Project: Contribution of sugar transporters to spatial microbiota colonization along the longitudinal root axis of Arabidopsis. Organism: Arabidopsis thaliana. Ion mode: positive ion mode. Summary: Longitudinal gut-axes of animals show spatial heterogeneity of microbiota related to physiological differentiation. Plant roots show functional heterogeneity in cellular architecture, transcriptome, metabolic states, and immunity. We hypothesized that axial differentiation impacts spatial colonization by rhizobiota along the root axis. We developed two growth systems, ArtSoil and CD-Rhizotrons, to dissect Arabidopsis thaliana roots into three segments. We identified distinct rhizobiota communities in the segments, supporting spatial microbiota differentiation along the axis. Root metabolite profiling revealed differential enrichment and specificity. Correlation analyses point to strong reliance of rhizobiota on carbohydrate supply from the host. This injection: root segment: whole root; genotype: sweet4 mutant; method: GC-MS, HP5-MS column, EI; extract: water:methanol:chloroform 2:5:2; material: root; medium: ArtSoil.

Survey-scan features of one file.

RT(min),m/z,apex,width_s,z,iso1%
13.84,245.1,6.3e3,2,-,-
13.84,129.0,6.3e3,3,-,-
13.84,218.1,5.8e3,2,-,-
13.84,156.0,4.6e3,5,-,-
13.84,154.1,3.7e3,2,-,-
13.84,259.1,3.6e3,2,-,-
13.84,68.0,3.1e3,2,-,-
13.85,392.2,6.3e3,3,1,25
13.85,346.1,3.0e3,2,-,-
13.85,246.1,2.8e3,2,-,-
13.85,451.2,2.8e3,2,1,47
13.85,302.1,4.4e3,3,-,-
13.87,204.1,2.4e4,2,1,23
13.88,267.0,2.9e3,3,-,-
13.88,221.1,1.5e4,2,1,22
13.88,281.0,9.1e3,2,1,27
13.89,429.1,2.7e4,2,1,43
13.89,355.0,1.5e4,2,1,37
13.89,341.0,1.1e4,2,1,34
13.89,207.0,7.7e3,3,1,23
13.89,401.0,5.0e3,2,-,-
13.89,295.0,3.0e3,2,1,34
13.92,357.1,5.6e3,4,1,33
13.92,299.0,6.6e3,3,1,25
13.92,227.0,3.9e3,2,-,-
13.92,246.1,3.2e3,2,-,-
13.93,315.1,3.2e3,2,-,-
13.95,199.1,1.5e4,3,-,-
13.95,109.0,3.2e3,4,-,-
13.96,200.1,3.2e3,4,-,-
13.97,174.1,6.7e3,2,-,-
13.97,142.1,1.1e4,3,-,-
13.97,203.0,3.5e3,2,-,-
13.97,217.1,2.3e4,4,-,-
13.97,218.1,8.0e3,4,-,-
13.97,189.0,6.8e3,5,-,-
13.98,146.1,7.1e3,16,-,-
13.99,157.1,1.5e4,2,1,16
13.99,256.1,1.0e4,2,-,-
13.99,258.1,6.3e3,3,-,-
13.99,141.0,3.5e3,3,-,-
14.00,117.0,1.4e4,3,-,-
14.00,171.0,4.0e3,4,-,-
14.00,333.1,1.4e4,2,1,32
14.00,292.1,9.2e3,2,1,33
14.00,219.1,5.3e3,4,-,-
14.00,244.0,2.8e3,4,-,-
14.01,72.1,7.7e3,3,-,-
14.01,150.0,4.1e3,3,-,-
14.01,183.0,2.4e4,2,-,-
14.01,257.1,2.2e4,2,-,-
14.01,305.1,2.2e4,2,-,-
14.01,133.0,1.9e4,3,-,-
14.01,221.1,1.7e4,2,-,-
14.01,129.0,1.7e4,3,-,-
14.01,231.1,1.3e4,2,1,25
14.01,285.0,9.8e3,2,1,28
14.01,143.0,9.0e3,3,-,-
14.01,319.1,8.4e3,2,1,30
14.01,67.0,8.3e3,3,-,-
14.01,306.1,8.0e3,2,-,-
14.01,229.1,7.4e3,2,-,-
14.01,185.0,7.4e3,2,-,-
14.01,303.1,7.2e3,2,1,32
14.01,207.0,7.2e3,4,-,-
14.01,115.0,6.8e3,3,-,-
14.01,301.1,6.6e3,2,1,33
14.01,215.0,6.3e3,2,-,-
14.01,259.0,5.5e3,3,1,28
14.01,245.1,5.4e3,3,-,-
14.01,190.0,5.0e3,2,-,-
14.01,222.1,4.6e3,3,-,-
14.01,307.1,4.3e3,3,1,23
14.01,163.0,4.1e3,2,1,21
14.01,99.0,3.6e3,3,-,-
14.01,331.1,3.1e3,3,-,-
14.01,201.0,3.1e3,3,-,-
14.01,135.0,3.1e3,3,-,-
14.01,111.0,2.9e3,3,-,-
14.01,223.0,3.1e3,2,-,-
14.07,110.0,3.6e3,3,-,-
14.08,160.1,3.3e3,2,-,-
14.08,285.2,2.0e4,2,1,28
14.08,132.0,9.8e3,2,-,-
14.08,129.0,8.8e3,4,-,-
14.08,258.2,8.5e3,2,-,-
14.08,145.0,5.6e3,2,-,-
14.09,204.1,8.8e3,3,-,-
14.09,331.1,3.7e3,2,1,37
14.10,218.1,1.3e4,3,-,-
14.10,191.1,8.6e3,3,-,-
14.10,230.0,3.3e3,2,-,-
14.11,224.1,6.1e3,2,1,19
14.11,209.1,6.0e3,2,-,-
14.11,118.0,9.0e3,3,-,-
14.11,119.0,3.1e3,4,-,-
14.11,203.0,2.9e3,3,-,-
14.11,117.0,2.1e4,4,-,-
14.11,219.1,7.6e3,3,-,-
14.11,231.1,4.9e3,3,-,-
14.11,294.1,2.8e3,2,-,-
14.12,333.1,1.7e4,2,1,31
14.12,305.1,6.3e3,3,1,34
14.12,220.0,2.9e3,2,-,-
14.12,292.1,1.8e4,2,1,32
14.12,277.1,3.1e3,3,-,-
14.20,173.0,3.3e3,3,-,-
14.20,174.1,1.9e4,2,-,-
14.20,200.1,5.0e3,2,-,-
14.20,175.1,4.3e3,2,-,-
14.20,316.1,4.1e3,2,1,29
14.26,379.2,4.6e3,2,1,38
14.28,191.1,1.2e4,4,-,-
14.28,135.0,4.5e3,3,-,-
14.28,186.0,3.6e3,2,-,-
14.28,192.0,3.0e3,3,-,-
14.28,206.1,2.9e3,3,-,-
14.28,117.0,2.6e4,2,1,15
14.28,89.0,2.2e4,2,1,12
14.28,204.1,1.3e4,3,-,-
14.28,172.1,1.1e4,2,-,-
14.28,205.1,1.1e4,3,-,-
14.28,288.1,7.2e3,2,-,-
14.28,258.1,6.9e3,2,-,-
14.28,244.1,6.0e3,3,-,-
14.28,163.0,6.0e3,3,-,-
14.28,132.0,5.6e3,3,-,-
14.28,190.0,5.0e3,3,-,-
14.28,228.0,5.0e3,2,-,-
14.28,215.1,4.9e3,3,-,-
14.28,113.0,4.2e3,3,-,-
14.28,83.0,4.2e3,4,-,-
14.28,201.0,4.1e3,2,-,-
14.28,378.1,3.1e3,2,-,-
14.28,170.0,2.7e3,3,-,-
14.29,231.1,2.7e4,2,1,25
14.29,103.0,2.3e4,3,1,14
14.29,143.0,1.9e4,3,1,17
14.29,247.1,1.6e4,4,1,25
14.29,189.0,1.5e4,3,-,-
14.29,101.0,1.3e4,3,-,-
14.29,176.0,1.2e4,2,-,-
14.29,72.1,1.0e4,3,-,-
14.29,264.1,8.5e3,2,-,-
14.29,156.0,7.4e3,3,-,-
14.29,230.1,7.0e3,2,-,-
14.29,214.1,6.7e3,2,-,-
14.29,200.0,5.7e3,2,-,-
14.29,272.1,5.6e3,2,-,-
14.29,216.0,5.3e3,2,-,-
14.29,102.0,5.1e3,2,-,-
14.29,332.1,5.1e3,2,-,-
14.29,226.1,4.3e3,2,-,-
14.29,422.2,4.3e3,2,1,32
14.29,229.1,4.0e3,3,-,-
14.29,406.1,4.0e3,2,1,41
14.29,234.1,3.8e3,2,-,-
14.29,261.1,3.8e3,2,-,-
14.29,99.0,3.8e3,3,-,-
14.29,304.1,3.5e3,2,-,-
14.29,61.0,3.0e3,3,-,-
14.29,183.0,3.0e3,3,-,-
14.29,346.1,2.8e3,2,-,-
14.29,116.0,1.1e4,3,-,-
14.29,218.1,1.1e4,4,-,-
14.29,347.1,4.1e3,4,-,-
14.29,256.0,4.0e3,3,-,-
14.29,259.1,3.5e3,3,-,-
14.29,273.1,3.1e3,3,-,-
14.29,301.0,2.7e3,3,-,-
14.29,217.1,2.5e4,4,-,-
14.29,257.1,8.6e3,3,-,-
14.29,219.1,7.3e3,4,-,-
14.29,203.0,5.1e3,3,-,-
14.29,286.1,3.7e3,2,-,-
14.29,128.0,3.3e3,4,-,-
14.30,285.1,7.5e3,2,-,-
14.30,271.1,5.3e3,3,-,-
14.32,243.1,6.0e3,4,-,-
14.32,333.1,3.4e3,4,-,-
14.32,220.0,3.3e3,5,-,-
14.32,275.1,3.9e3,2,-,-
14.33,211.0,3.9e3,2,-,-
14.35,192.0,3.2e3,3,-,-
14.36,279.1,7.2e3,2,1,26
14.39,221.1,1.2e4,2,-,-
14.39,207.0,6.7e3,3,1,25
14.39,175.0,5.0e3,3,-,-
14.39,159.0,4.4e3,2,-,-
14.39,295.0,4.1e3,2,-,-
14.39,281.0,4.0e3,3,-,-
14.39,222.1,3.5e3,2,-,-
14.39,335.1,9.9e3,2,1,33
14.39,242.0,3.3e3,2,-,-
14.40,307.1,4.6e3,2,-,-
14.42,345.1,4.1e3,3,1,36
14.44,130.0,1.8e4,2,-,-
14.44,84.0,7.2e3,2,-,-
14.44,156.0,6.1e3,2,-,-
14.44,202.0,4.6e3,2,-,-
